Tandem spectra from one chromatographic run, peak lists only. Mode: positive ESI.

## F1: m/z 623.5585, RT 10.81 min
267.9403 ... 24,
290.9268 ... 22,
322.2716 ... 960,
323.2737 ... 258,
324.2712 ... 28,
325.2113 ... 25,
327.2294 ... 119,
331.9543 ... 49,
333.9548 ... 20,
393.9698 ... 49,
413.9762 ... 27,
415.9730 ... 32,
455.9855 ... 22,
457.9848 ... 20,
475.9917 ... 45,
477.9892 ... 70,
540.0070 ... 140,
541.0039 ... 21,
558.0120 ... 69,
622.0294 ... 1000

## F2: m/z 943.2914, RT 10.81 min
287.2271 ... 68,
288.0405 ... 61,
290.9730 ... 60,
322.2715 ... 1000,
322.3798 ... 62,
323.2713 ... 224,
324.2709 ... 64,
326.2167 ... 57,
327.2327 ... 59,
343.2338 ... 86,
400.9553 ... 78,
406.8789 ... 60,
421.0016 ... 70,
423.4922 ... 96,
550.9827 ... 90,
555.1904 ... 64,
564.2256 ... 66,
568.8821 ... 57,
577.8555 ... 65,
614.1599 ... 60,
629.4645 ... 68,
638.4038 ... 72,
643.4220 ... 64,
644.0073 ... 224,
728.8381 ... 61,
761.2779 ... 72,
787.8354 ... 61,
866.9028 ... 66

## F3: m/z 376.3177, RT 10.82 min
159.0826 ... 39,
164.9160 ... 68,
189.0455 ... 84,
203.1336 ... 80,
208.9814 ... 55,
216.9358 ... 83,
218.9513 ... 56,
244.9283 ... 70,
255.9413 ... 53,
299.0777 ... 91,
300.2835 ... 70,
314.0180 ... 60,
315.2394 ... 88,
320.9505 ... 75,
326.9395 ... 70,
328.2688 ... 60,
331.2177 ... 68,
333.2164 ... 48,
337.1544 ... 64,
343.2448 ... 91,
348.9911 ... 40,
351.1732 ... 65,
354.1894 ... 104,
356.1998 ... 49,
356.9966 ... 82,
374.1607 ... 39,
374.3724 ... 56,
376.3178 ... 1000

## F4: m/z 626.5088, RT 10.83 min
147.0761 ... 115,
173.1173 ... 97,
197.9872 ... 99,
208.2656 ... 102,
290.9322 ... 138,
291.9651 ... 117,
322.2713 ... 620,
323.2742 ... 183,
324.2754 ... 296,
325.2114 ... 147,
325.2879 ... 128,
327.2298 ... 990,
328.2312 ... 283,
329.2441 ... 1000,
330.2502 ... 256,
365.8118 ... 95,
374.9888 ... 129,
477.0087 ... 134,
520.0191 ... 110,
540.9958 ... 154,
580.2404 ... 125,
583.8414 ... 117,
584.4860 ... 99,
610.1517 ... 105,
619.4138 ... 117,
623.0295 ... 940,
624.0275 ... 219,
624.2327 ... 97

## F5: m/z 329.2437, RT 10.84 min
132.9832 ... 47,
189.9358 ... 51,
189.9961 ... 56,
227.1785 ... 48,
229.1234 ... 36,
243.2089 ... 52,
247.0317 ... 37,
254.0535 ... 48,
259.0102 ... 43,
265.9325 ... 45,
268.1994 ... 61,
270.8753 ... 37,
272.2594 ... 36,
286.0107 ... 42,
286.3111 ... 102,
287.3181 ... 50,
288.3242 ... 69,
300.0973 ... 71,
304.2869 ... 62,
307.2065 ... 42,
327.1750 ... 65,
327.2317 ... 347,
327.3351 ... 57,
329.2440 ... 1000

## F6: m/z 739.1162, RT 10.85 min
115.9350 ... 55,
116.0525 ... 421,
117.0567 ... 75,
123.1187 ... 51,
172.1151 ... 1000,
173.1169 ... 140,
174.1082 ... 88,
244.0787 ... 50,
261.1187 ... 57,
263.8433 ... 55,
315.0168 ... 64,
322.2685 ... 76,
401.0215 ... 910,
402.0302 ... 193,
403.0226 ... 342,
404.0213 ... 91,
419.0335 ... 224,
420.0329 ... 55,
420.1608 ... 52,
421.0242 ... 57,
426.3022 ... 50,
435.2808 ... 56,
441.2929 ... 65,
447.8362 ... 56,
457.9670 ... 60,
463.2719 ... 66,
736.9033 ... 52,
739.1149 ... 705

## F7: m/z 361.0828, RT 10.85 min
116.0546 ... 375,
131.0077 ... 110,
159.1002 ... 89,
172.1157 ... 1000,
172.8895 ... 85,
173.1175 ... 106,
174.1059 ... 90,
184.0757 ... 193,
219.0661 ... 115,
242.8956 ... 112,
243.8487 ... 90,
264.2766 ... 74,
268.3102 ... 117,
269.3054 ... 96,
270.0735 ... 83,
279.9112 ... 78,
295.9299 ... 81,
301.2036 ... 117,
302.2248 ... 108,
316.1375 ... 126,
332.2362 ... 80,
341.2125 ... 81,
344.2595 ... 81,
350.1632 ... 108,
358.2573 ... 81,
358.3665 ... 122,
359.2600 ... 90,
361.0840 ... 312

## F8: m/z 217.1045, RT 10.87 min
130.0527 ... 110,
176.1153 ... 102,
193.0008 ... 54,
215.0813 ... 89,
217.1043 ... 1000

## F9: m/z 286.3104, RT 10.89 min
105.0740 ... 82,
107.0807 ... 71,
116.9637 ... 84,
119.0895 ... 74,
131.0874 ... 82,
135.0833 ... 117,
145.1060 ... 84,
149.0959 ... 71,
161.1249 ... 70,
163.1166 ... 164,
172.1231 ... 70,
187.1430 ... 74,
196.1182 ... 78,
201.1698 ... 70,
218.8659 ... 82,
220.9347 ... 81,
222.9687 ... 96,
229.1957 ... 105,
231.1765 ... 70,
245.1994 ... 91,
249.0035 ... 73,
260.9934 ... 96,
268.2957 ... 77,
269.2286 ... 100,
270.2218 ... 71,
284.3055 ... 92,
284.3306 ... 73,
286.3086 ... 1000

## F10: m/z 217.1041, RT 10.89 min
89.9396 ... 77,
97.9941 ... 90,
122.9046 ... 86,
148.0915 ... 127,
168.1236 ... 120,
175.1553 ... 62,
183.0061 ... 107,
192.0067 ... 132,
193.0174 ... 53,
196.9748 ... 86,
217.1045 ... 1000

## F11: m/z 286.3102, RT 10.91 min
101.9317 ... 95,
109.1033 ... 82,
119.0543 ... 69,
119.0847 ... 69,
123.0812 ... 73,
123.1187 ... 69,
135.0799 ... 64,
136.0833 ... 71,
145.1012 ... 70,
147.1171 ... 87,
148.9331 ... 62,
150.1353 ... 82,
173.1416 ... 93,
195.1050 ... 115,
199.1482 ... 69,
213.1651 ... 77,
216.1567 ... 65,
227.0075 ... 84,
229.1927 ... 80,
231.1734 ... 62,
257.0281 ... 79,
259.1992 ... 70,
267.2740 ... 71,
271.2357 ... 65,
284.1357 ... 73,
284.2128 ... 69,
284.2631 ... 64,
286.3096 ... 1000

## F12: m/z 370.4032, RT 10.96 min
95.0805 ... 84,
133.1048 ... 95,
139.1110 ... 82,
208.9121 ... 75,
212.2353 ... 91,
213.2376 ... 94,
226.2583 ... 94,
230.2509 ... 150,
241.1986 ... 72,
244.9655 ... 91,
246.2224 ... 74,
271.2356 ... 81,
280.9641 ... 68,
300.9630 ... 75,
309.2538 ... 89,
313.1050 ... 74,
313.9427 ... 81,
317.9907 ... 71,
326.3745 ... 69,
327.2284 ... 169,
329.2362 ... 102,
334.8238 ... 110,
352.3935 ... 84,
358.0122 ... 81,
368.1561 ... 78,
368.3481 ... 84,
368.3891 ... 71,
370.4031 ... 1000

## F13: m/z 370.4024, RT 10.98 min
119.0856 ... 80,
121.0998 ... 75,
123.1363 ... 76,
176.9190 ... 75,
185.1255 ... 92,
186.9714 ... 107,
214.0405 ... 83,
228.2325 ... 87,
229.9223 ... 77,
230.2448 ... 112,
259.2824 ... 92,
271.9310 ... 80,
277.0548 ... 88,
282.2901 ... 72,
283.0798 ... 73,
287.7465 ... 85,
311.2204 ... 77,
323.2004 ... 85,
324.3272 ... 88,
326.3674 ... 81,
327.2306 ... 145,
327.2741 ... 76,
328.2325 ... 80,
329.0045 ... 104,
339.0028 ... 106,
347.2531 ... 76,
359.0071 ... 77,
370.4037 ... 1000

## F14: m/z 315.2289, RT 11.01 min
105.0311 ... 79,
107.0868 ... 95,
136.0043 ... 92,
140.9125 ... 77,
176.9561 ... 128,
185.0226 ... 110,
187.0585 ... 92,
202.0259 ... 143,
211.1706 ... 62,
214.8128 ... 51,
230.9102 ... 70,
237.1024 ... 110,
244.9812 ... 95,
255.0441 ... 95,
265.1541 ... 99,
265.2578 ... 79,
269.2988 ... 42,
273.2223 ... 94,
273.2946 ... 79,
274.1441 ... 101,
285.1227 ... 141,
290.9015 ... 92,
296.9303 ... 84,
297.2562 ... 95,
299.1980 ... 116,
311.9160 ... 114,
313.2202 ... 119,
315.2282 ... 1000

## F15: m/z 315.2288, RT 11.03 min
105.0332 ... 78,
109.1063 ... 77,
135.0012 ... 61,
146.1098 ... 69,
149.0601 ... 154,
156.8862 ... 67,
165.9783 ... 80,
166.0886 ... 69,
166.9360 ... 76,
177.0488 ... 90,
179.0697 ... 82,
189.1275 ... 53,
201.1246 ... 71,
205.1239 ... 61,
241.1493 ... 88,
269.1551 ... 71,
271.2357 ... 86,
272.2954 ... 47,
274.2232 ... 47,
275.1930 ... 40,
277.1377 ... 74,
289.2169 ... 54,
291.1935 ... 84,
294.0191 ... 59,
311.7262 ... 59,
313.3305 ... 58,
313.3622 ... 78,
315.2299 ... 1000

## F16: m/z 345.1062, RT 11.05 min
105.0699 ... 72,
156.1368 ... 230,
157.1456 ... 72,
158.1501 ... 59,
159.0449 ... 70,
171.1172 ... 78,
174.9498 ... 70,
177.1680 ... 57,
192.9648 ... 56,
208.9698 ... 68,
213.1622 ... 51,
214.1833 ... 68,
240.1459 ... 56,
248.0246 ... 76,
250.2549 ... 71,
257.2547 ... 72,
268.1244 ... 81,
277.1543 ... 51,
280.9342 ... 70,
280.9943 ... 57,
283.1368 ... 70,
289.1154 ... 55,
302.2213 ... 61,
302.9136 ... 57,
308.9775 ... 90,
325.2108 ... 59,
343.2218 ... 146,
345.1069 ... 1000

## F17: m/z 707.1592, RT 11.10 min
100.0795 ... 80,
128.9565 ... 83,
133.0841 ... 87,
135.0011 ... 89,
156.1384 ... 659,
157.1418 ... 171,
184.0762 ... 258,
263.1582 ... 75,
282.2834 ... 87,
310.1469 ... 84,
314.1906 ... 93,
324.8626 ... 108,
330.2438 ... 90,
383.9467 ... 77,
384.2231 ... 74,
384.3650 ... 86,
385.3528 ... 75,
403.0641 ... 394,
413.0533 ... 75,
415.0605 ... 89,
416.1519 ... 90,
433.0923 ... 77,
533.0518 ... 86,
636.8303 ... 89,
639.9328 ... 87,
687.4431 ... 97,
705.5831 ... 223,
707.1664 ... 1000

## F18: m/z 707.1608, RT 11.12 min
125.0006 ... 155,
135.0081 ... 169,
156.1394 ... 394,
184.0730 ... 529,
185.0752 ... 176,
191.1829 ... 138,
297.2184 ... 123,
299.2358 ... 118,
306.9587 ... 138,
308.3026 ... 176,
310.3152 ... 118,
345.0989 ... 244,
346.1081 ... 164,
354.9461 ... 111,
361.1975 ... 126,
381.2562 ... 203,
383.2259 ... 116,
384.2168 ... 111,
384.3728 ... 123,
385.3645 ... 150,
403.0558 ... 292,
403.1737 ... 123,
574.9070 ... 123,
602.0473 ... 191,
660.3315 ... 114,
703.5785 ... 128,
705.5872 ... 126,
707.1604 ... 1000

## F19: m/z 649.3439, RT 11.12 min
135.0035 ... 57,
156.1366 ... 390,
157.1419 ... 56,
233.1413 ... 61,
264.2702 ... 55,
325.2122 ... 82,
327.2295 ... 167,
328.2290 ... 78,
329.2450 ... 219,
329.2789 ... 73,
330.2511 ... 62,
332.2432 ... 68,
345.1077 ... 1000,
345.9198 ... 62,
346.1090 ... 307,
347.1060 ... 130,
348.0996 ... 103,
370.2709 ... 60,
396.9243 ... 59,
461.8591 ... 59,
466.9973 ... 62,
498.8671 ... 69,
501.3016 ... 60,
536.3836 ... 55,
582.5961 ... 65,
613.3853 ... 65,
645.8873 ... 64,
646.3123 ... 78

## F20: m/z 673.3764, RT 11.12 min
100.0775 ... 112,
135.0019 ... 101,
156.1388 ... 305,
157.1425 ... 220,
159.1628 ... 96,
163.0809 ... 238,
176.9852 ... 87,
184.0695 ... 85,
195.0798 ... 103,
236.1074 ... 105,
345.1040 ... 1000,
346.1103 ... 629,
347.1039 ... 801,
348.1048 ... 861,
349.1043 ... 327,
351.2605 ... 750,
352.2788 ... 121,
353.0028 ... 83,
353.2683 ... 91,
361.0084 ... 87,
363.1139 ... 115,
370.8417 ... 110,
386.9093 ... 101,
496.1859 ... 114,
563.8659 ... 83,
564.1306 ... 92,
580.7769 ... 87,
657.4963 ... 89

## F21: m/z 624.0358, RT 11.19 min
289.9414 ... 24,
290.9286 ... 21,
331.9533 ... 20,
353.9542 ... 27,
393.9703 ... 53,
413.9769 ... 52,
415.9738 ... 23,
455.9871 ... 49,
475.9929 ... 71,
477.9903 ... 63,
540.0063 ... 169,
541.0065 ... 34,
558.0146 ... 38,
622.0291 ... 1000,
624.0321 ... 21

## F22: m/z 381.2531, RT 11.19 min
99.0905 ... 120,
120.0989 ... 125,
158.0951 ... 112,
164.9774 ... 103,
169.1082 ... 95,
169.1626 ... 116,
200.9554 ... 137,
211.0984 ... 145,
224.0606 ... 82,
228.8915 ... 108,
232.9409 ... 84,
234.9286 ... 106,
249.0915 ... 105,
273.9960 ... 78,
288.2127 ... 112,
311.2924 ... 93,
313.9475 ... 105,
325.2397 ... 106,
325.2827 ... 80,
339.1863 ... 82,
340.0262 ... 112,
341.0214 ... 114,
360.1735 ... 82,
373.0681 ... 101,
378.2833 ... 95,
379.2478 ... 133,
379.3022 ... 118,
381.2531 ... 1000

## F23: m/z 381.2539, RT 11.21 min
111.9603 ... 120,
131.0008 ... 111,
133.0990 ... 88,
155.9902 ... 115,
169.0927 ... 117,
171.1225 ... 111,
180.9545 ... 98,
183.9792 ... 103,
203.1449 ... 99,
203.1846 ... 138,
207.2071 ... 117,
245.1401 ... 117,
251.1972 ... 96,
267.9940 ... 105,
294.8968 ... 90,
297.2562 ... 92,
303.1007 ... 109,
311.3012 ... 109,
326.1770 ... 187,
338.2375 ... 119,
339.2228 ... 147,
341.2086 ... 235,
341.2397 ... 155,
347.8060 ... 138,
349.1203 ... 117,
360.0110 ... 90,
361.2430 ... 99,
381.2501 ... 1000

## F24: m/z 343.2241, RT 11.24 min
105.0311 ... 88,
143.9742 ... 58,
156.1344 ... 64,
161.1652 ... 61,
163.0809 ... 77,
175.1526 ... 70,
184.0720 ... 143,
184.9442 ... 116,
203.1392 ... 77,
226.1687 ... 70,
227.1784 ... 88,
250.2486 ... 132,
251.2539 ... 74,
272.2068 ... 52,
273.1763 ... 141,
274.1902 ... 81,
301.1358 ... 52,
301.1882 ... 57,
303.1908 ... 59,
304.2556 ... 67,
305.1935 ... 52,
325.3221 ... 62,
327.2670 ... 65,
341.1169 ... 81,
341.1977 ... 64,
341.2448 ... 87,
341.2859 ... 70,
343.2232 ... 1000

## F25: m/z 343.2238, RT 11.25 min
97.9704 ... 32,
133.0360 ... 55,
145.1050 ... 88,
157.1008 ... 33,
164.9365 ... 34,
176.8953 ... 54,
184.0753 ... 56,
189.1631 ... 35,
198.1272 ... 55,
210.9596 ... 35,
250.2533 ... 34,
251.2606 ... 39,
254.1107 ... 31,
263.1649 ... 36,
273.1994 ... 56,
297.1040 ... 35,
297.1362 ... 51,
297.2220 ... 40,
303.2013 ... 53,
304.2669 ... 35,
305.1971 ... 57,
305.2665 ... 39,
330.9099 ... 48,
333.0348 ... 52,
341.1691 ... 38,
341.2089 ... 30,
341.2346 ... 33,
343.2241 ... 1000

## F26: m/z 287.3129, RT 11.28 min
95.0864 ... 225,
97.0625 ... 264,
121.0627 ... 229,
128.0654 ... 211,
131.0874 ... 260,
135.1146 ... 273,
137.1417 ... 260,
142.0868 ... 238,
147.1147 ... 260,
148.1206 ... 242,
161.0965 ... 220,
162.0964 ... 308,
174.9973 ... 264,
175.1102 ... 216,
190.1032 ... 317,
192.9068 ... 220,
217.1589 ... 511,
218.1657 ... 220,
229.1897 ... 211,
251.1279 ... 238,
261.2153 ... 238,
263.0648 ... 300,
268.3005 ... 520,
269.2206 ... 277,
270.2313 ... 207,
271.2502 ... 269,
285.2741 ... 233,
287.3118 ... 1000

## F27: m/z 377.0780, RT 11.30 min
107.0498 ... 38,
109.0980 ... 42,
145.0988 ... 52,
156.1344 ... 75,
160.9304 ... 37,
161.0970 ... 44,
171.0693 ... 60,
172.1132 ... 44,
218.9689 ... 40,
247.0696 ... 39,
247.9264 ... 50,
258.0342 ... 43,
306.1327 ... 37,
309.2225 ... 34,
311.2065 ... 39,
321.9031 ... 37,
326.2957 ... 35,
328.1858 ... 47,
330.9098 ... 47,
333.2817 ... 49,
339.2266 ... 34,
344.1746 ... 43,
357.9597 ... 35,
374.3026 ... 134,
375.2487 ... 38,
375.2974 ... 107,
375.3511 ... 41,
377.0762 ... 1000

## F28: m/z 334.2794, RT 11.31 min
105.0679 ... 410,
135.0036 ... 288,
150.1280 ... 308,
151.1368 ... 333,
184.0675 ... 231,
185.1364 ... 314,
187.1457 ... 359,
189.1713 ... 372,
250.2455 ... 314,
262.9260 ... 250,
278.2355 ... 314,
278.2588 ... 199,
278.2820 ... 180,
281.6887 ... 353,
289.0783 ... 391,
291.1528 ... 256,
291.2343 ... 276,
291.2615 ... 224,
293.1870 ... 1000,
294.1897 ... 282,
294.9652 ... 314,
311.1889 ... 372,
312.2043 ... 378,
317.1752 ... 186,
334.2788 ... 654

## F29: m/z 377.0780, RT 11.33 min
113.9676 ... 88,
135.0012 ... 125,
172.1106 ... 106,
198.1020 ... 89,
225.1642 ... 95,
231.1855 ... 125,
242.0092 ... 79,
270.1683 ... 120,
270.9867 ... 81,
279.0361 ... 66,
300.3110 ... 75,
312.2219 ... 72,
323.2399 ... 66,
331.2067 ... 91,
332.9548 ... 107,
333.7869 ... 98,
335.1518 ... 68,
336.2881 ... 267,
337.2975 ... 165,
339.1972 ... 89,
349.6941 ... 79,
352.2032 ... 95,
372.0155 ... 84,
374.3037 ... 129,
375.0195 ... 75,
375.2431 ... 106,
375.3078 ... 131,
377.0765 ... 1000

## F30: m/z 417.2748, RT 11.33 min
97.1036 ... 38,
105.0393 ... 65,
127.1122 ... 60,
136.9297 ... 48,
149.0205 ... 39,
166.0604 ... 50,
183.0733 ... 41,
184.0781 ... 52,
185.0823 ... 55,
193.0920 ... 46,
201.1274 ... 41,
253.0236 ... 67,
264.2604 ... 44,
267.1541 ... 44,
291.1290 ... 66,
295.9812 ... 43,
316.0031 ... 38,
331.2140 ... 50,
333.7724 ... 41,
366.3752 ... 39,
378.0704 ... 50,
378.2794 ... 48,
379.2942 ... 61,
387.2110 ... 54,
393.0168 ... 49,
398.3095 ... 39,
400.1267 ... 52,
417.2757 ... 1000

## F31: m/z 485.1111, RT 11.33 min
134.9966 ... 136,
135.0775 ... 143,
139.1416 ... 152,
172.1194 ... 169,
173.0829 ... 152,
180.0939 ... 112,
225.1671 ... 131,
251.1278 ... 162,
254.9234 ... 145,
264.9630 ... 138,
279.2622 ... 129,
284.8607 ... 190,
307.1227 ... 169,
313.1122 ... 114,
356.9776 ... 117,
381.2929 ... 141,
381.3201 ... 117,
391.0819 ... 126,
394.2210 ... 179,
407.2121 ... 129,
417.2897 ... 131,
424.8200 ... 133,
441.1328 ... 167,
442.1387 ... 157,
442.3484 ... 117,
449.2903 ... 133,
455.2750 ... 152,
485.1099 ... 1000

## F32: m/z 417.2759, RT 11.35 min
149.0253 ... 108,
184.0737 ... 110,
186.9714 ... 102,
188.2007 ... 102,
207.1248 ... 127,
213.0023 ... 150,
217.2289 ... 121,
239.1046 ... 133,
239.1846 ... 100,
241.8946 ... 110,
245.1307 ... 127,
264.2668 ... 119,
265.2675 ... 143,
286.8964 ... 112,
337.9337 ... 123,
354.2791 ... 141,
359.8863 ... 110,
372.2765 ... 123,
378.2638 ... 139,
380.2986 ... 100,
382.3194 ... 139,
386.2090 ... 139,
388.3042 ... 114,
390.0710 ... 119,
397.2099 ... 137,
409.7258 ... 104,
414.9917 ... 127,
417.2742 ... 1000

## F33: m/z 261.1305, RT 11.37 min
134.8995 ... 83,
135.0012 ... 76,
137.0065 ... 81,
138.0053 ... 101,
145.0148 ... 93,
161.0566 ... 109,
163.0098 ... 112,
180.9816 ... 71,
193.0864 ... 86,
203.0966 ... 93,
208.1363 ... 89,
221.1595 ... 60,
236.0646 ... 83,
237.1146 ... 93,
259.0453 ... 84,
259.0955 ... 146,
259.2815 ... 53,
261.1311 ... 1000

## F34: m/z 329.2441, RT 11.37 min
120.0901 ... 82,
135.1215 ... 119,
187.0395 ... 110,
198.9740 ... 60,
199.1481 ... 110,
213.1621 ... 103,
220.8577 ... 97,
227.8688 ... 69,
243.8735 ... 127,
254.1867 ... 99,
272.1673 ... 80,
274.1606 ... 52,
279.8911 ... 119,
286.3094 ... 205,
287.1257 ... 125,
290.9830 ... 69,
291.1697 ... 151,
310.1996 ... 114,
311.2906 ... 58,
313.2002 ... 93,
327.2295 ... 347,
327.3390 ... 93,
329.2441 ... 1000

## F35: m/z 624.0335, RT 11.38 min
269.9386 ... 20,
289.9426 ... 26,
309.9475 ... 25,
393.9702 ... 41,
395.9676 ... 28,
413.9789 ... 23,
455.9884 ... 29,
475.9936 ... 64,
477.9923 ... 43,
540.0067 ... 135,
541.0056 ... 25,
558.0142 ... 57,
622.0282 ... 1000,
624.0344 ... 21

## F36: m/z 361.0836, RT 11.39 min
116.0532 ... 200,
117.0533 ... 33,
118.0466 ... 36,
119.0890 ... 31,
138.0919 ... 36,
165.9783 ... 33,
172.1151 ... 1000,
173.1188 ... 109,
173.9273 ... 26,
174.1126 ... 61,
190.0784 ... 36,
193.1473 ... 26,
196.9663 ... 36,
204.9330 ... 44,
219.0219 ... 30,
246.0321 ... 31,
250.2580 ... 29,
264.2767 ... 28,
299.1912 ... 29,
302.9344 ... 33,
315.1969 ... 38,
322.2173 ... 27,
322.2817 ... 26,
323.1576 ... 25,
327.1518 ... 33,
345.2830 ... 29,
348.1921 ... 30,
361.0844 ... 114

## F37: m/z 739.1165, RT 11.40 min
116.0535 ... 368,
117.0535 ... 24,
118.0485 ... 25,
146.9806 ... 23,
172.1160 ... 1000,
173.1193 ... 164,
174.1113 ... 87,
184.0710 ... 22,
247.0101 ... 24,
366.9430 ... 29,
399.1952 ... 38,
401.0229 ... 642,
402.0261 ... 160,
403.0223 ... 281,
404.0268 ... 70,
417.3100 ... 31,
419.0316 ... 54,
420.0455 ... 25,
421.0289 ... 71,
422.0299 ... 26,
422.0638 ... 22,
423.0375 ... 32,
426.8282 ... 26,
447.3098 ... 27,
459.2242 ... 29,
718.3290 ... 25,
737.5516 ... 25,
739.1164 ... 853

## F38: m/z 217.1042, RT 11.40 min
133.1002 ... 105,
135.0035 ... 49,
141.1158 ... 99,
185.1418 ... 104,
186.1342 ... 105,
189.1603 ... 147,
191.0729 ... 94,
194.1332 ... 99,
195.1411 ... 84,
199.0470 ... 107,
209.0532 ... 78,
217.1052 ... 1000

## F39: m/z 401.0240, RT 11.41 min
116.0539 ... 333,
117.0519 ... 106,
135.0035 ... 112,
147.0639 ... 132,
172.1162 ... 521,
173.1094 ... 96,
180.9549 ... 98,
184.0751 ... 376,
186.0908 ... 113,
216.1801 ... 106,
264.2539 ... 89,
264.2827 ... 85,
277.1145 ... 96,
301.1013 ... 96,
307.1506 ... 91,
319.9742 ... 112,
344.1819 ... 85,
356.9926 ... 115,
358.9959 ... 103,
360.0034 ... 96,
361.0827 ... 1000,
362.0877 ... 186,
363.0799 ... 101,
367.9883 ... 148,
377.2775 ... 112,
378.2716 ... 115,
387.7829 ... 92,
399.2560 ... 85

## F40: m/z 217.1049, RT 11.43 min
154.0746 ... 76,
156.9909 ... 39,
169.1003 ... 88,
174.1268 ... 68,
175.9911 ... 91,
183.0894 ... 102,
192.9979 ... 77,
203.0909 ... 88,
211.1995 ... 63,
217.1044 ... 1000

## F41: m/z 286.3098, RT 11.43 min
95.0844 ... 45,
109.0959 ... 48,
123.1186 ... 56,
137.1276 ... 49,
148.1253 ... 58,
155.1040 ... 43,
159.1151 ... 67,
163.1037 ... 62,
163.1393 ... 42,
164.1501 ... 39,
165.9782 ... 43,
189.1301 ... 58,
198.1411 ... 51,
200.0647 ... 45,
205.9398 ... 53,
211.1503 ... 68,
219.1720 ... 55,
220.9394 ... 42,
223.9473 ... 47,
229.1172 ... 42,
229.1865 ... 56,
241.1368 ... 69,
241.9610 ... 47,
253.1501 ... 68,
268.2950 ... 68,
269.2987 ... 51,
272.1180 ... 40,
286.3096 ... 1000

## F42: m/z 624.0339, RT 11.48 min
125.9923 ... 23,
331.9564 ... 30,
367.2415 ... 57,
393.9723 ... 46,
413.9800 ... 36,
415.9713 ... 25,
455.9863 ... 42,
475.9910 ... 49,
477.9863 ... 70,
540.0060 ... 130,
558.0153 ... 31,
622.0289 ... 1000,
624.0348 ... 35

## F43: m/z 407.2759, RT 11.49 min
142.0203 ... 127,
147.1146 ... 63,
162.9462 ... 127,
184.0725 ... 749,
185.0768 ... 122,
205.1951 ... 67,
226.9445 ... 67,
240.0040 ... 62,
248.1468 ... 87,
264.2698 ... 140,
265.2513 ... 62,
265.2767 ... 117,
280.8508 ... 65,
295.1497 ... 61,
328.7555 ... 60,
342.2867 ... 67,
363.2998 ... 96,
364.2526 ... 77,
366.3689 ... 76,
367.2377 ... 1000,
368.2438 ... 159,
368.9203 ... 63,
374.7766 ... 91,
385.2513 ... 64,
397.7376 ... 65,
398.3531 ... 60,
398.8458 ... 64,
407.2782 ... 577

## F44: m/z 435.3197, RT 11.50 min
95.0902 ... 123,
111.0775 ... 114,
115.9585 ... 114,
116.0507 ... 129,
183.1218 ... 135,
215.1805 ... 112,
220.9405 ... 110,
227.9259 ... 121,
228.9577 ... 112,
237.9888 ... 108,
254.2629 ... 108,
256.9834 ... 119,
284.2664 ... 114,
296.9268 ... 127,
308.9915 ... 112,
348.2552 ... 110,
360.2526 ... 123,
367.2365 ... 189,
389.3363 ... 108,
412.8013 ... 133,
415.1823 ... 114,
415.7867 ... 148,
417.3994 ... 164,
422.3173 ... 148,
422.8287 ... 133,
433.2323 ... 110,
433.3023 ... 141,
435.3178 ... 1000

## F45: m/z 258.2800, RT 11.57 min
135.0032 ... 205,
145.0149 ... 279,
161.1299 ... 258,
161.9342 ... 232,
163.7984 ... 158,
168.9892 ... 353,
173.0413 ... 247,
174.8972 ... 284,
189.1056 ... 268,
210.9191 ... 242,
215.1747 ... 237,
225.1164 ... 337,
235.8721 ... 153,
239.1477 ... 326,
243.2182 ... 268,
256.1132 ... 321,
258.2813 ... 1000

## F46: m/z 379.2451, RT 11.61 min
116.0678 ... 77,
172.1157 ... 68,
184.9441 ... 112,
197.1338 ... 98,
216.1420 ... 99,
226.9504 ... 89,
227.0553 ... 78,
243.0629 ... 84,
243.1715 ... 85,
269.9555 ... 77,
292.8871 ... 106,
299.1910 ... 96,
319.2731 ... 108,
323.2719 ... 84,
331.2101 ... 98,
336.2017 ... 80,
339.2291 ... 132,
341.2233 ... 85,
341.2564 ... 66,
342.8575 ... 78,
347.1233 ... 92,
348.6600 ... 85,
350.0103 ... 118,
359.1487 ... 78,
359.2786 ... 70,
369.2223 ... 71,
375.9718 ... 71,
379.2460 ... 1000

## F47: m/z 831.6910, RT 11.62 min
104.1071 ... 146,
135.0011 ... 103,
149.8915 ... 113,
166.1039 ... 101,
184.0742 ... 1000,
262.9226 ... 144,
361.2845 ... 128,
365.1456 ... 111,
374.3066 ... 105,
379.2475 ... 188,
384.3689 ... 103,
393.0047 ... 105,
459.8255 ... 107,
461.9489 ... 103,
468.3012 ... 107,
474.9268 ... 103,
483.2774 ... 105,
486.1781 ... 103,
518.2366 ... 123,
644.0242 ... 140,
652.5992 ... 152,
652.8809 ... 105,
734.9322 ... 113,
752.8116 ... 164,
771.4918 ... 107,
827.6940 ... 123,
829.5305 ... 119,
831.6841 ... 241

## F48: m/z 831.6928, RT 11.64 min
125.0029 ... 112,
135.0012 ... 102,
184.0736 ... 1000,
185.0822 ... 121,
243.0816 ... 125,
361.0804 ... 106,
373.2190 ... 125,
381.2423 ... 104,
395.3044 ... 92,
432.2356 ... 92,
451.2624 ... 102,
477.3340 ... 200,
490.8982 ... 119,
524.3256 ... 110,
534.7580 ... 104,
547.3539 ... 123,
554.2104 ... 104,
652.5978 ... 274,
670.4501 ... 131,
686.3740 ... 94,
724.9262 ... 92,
776.6304 ... 133,
787.4888 ... 96,
809.5732 ... 100,
827.6718 ... 117,
828.7068 ... 145,
829.6888 ... 164,
831.6951 ... 135

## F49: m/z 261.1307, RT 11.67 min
110.9581 ... 78,
131.0852 ... 64,
133.1003 ... 79,
166.9155 ... 70,
203.1454 ... 87,
222.1818 ... 55,
230.1337 ... 67,
242.9235 ... 56,
259.2044 ... 239,
261.1305 ... 1000

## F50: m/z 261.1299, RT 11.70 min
93.0730 ... 64,
117.0713 ... 93,
149.1323 ... 70,
200.1126 ... 110,
205.1353 ... 125,
227.0344 ... 47,
229.0811 ... 64,
234.8126 ... 36,
238.1608 ... 81,
258.9140 ... 78,
259.2040 ... 389,
261.1325 ... 1000

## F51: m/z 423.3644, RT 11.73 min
131.0873 ... 267,
145.1035 ... 295,
147.1145 ... 375,
156.1318 ... 267,
157.1380 ... 369,
162.9436 ... 250,
163.0122 ... 267,
184.0705 ... 250,
187.1455 ... 261,
231.0673 ... 261,
262.2550 ... 250,
271.2093 ... 307,
280.8873 ... 341,
288.9596 ... 420,
301.1149 ... 256,
313.1595 ... 278,
322.1850 ... 290,
343.9823 ... 301,
355.7076 ... 347,
367.2020 ... 318,
368.1981 ... 364,
368.8055 ... 278,
374.3874 ... 352,
381.2382 ... 312,
388.8219 ... 312,
403.2896 ... 364,
421.3583 ... 614,
423.3635 ... 1000

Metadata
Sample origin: Streptococcus pneumoniae
MS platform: maXis
Material: biofilm extract
Project: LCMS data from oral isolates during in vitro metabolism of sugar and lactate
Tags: oral bacteria
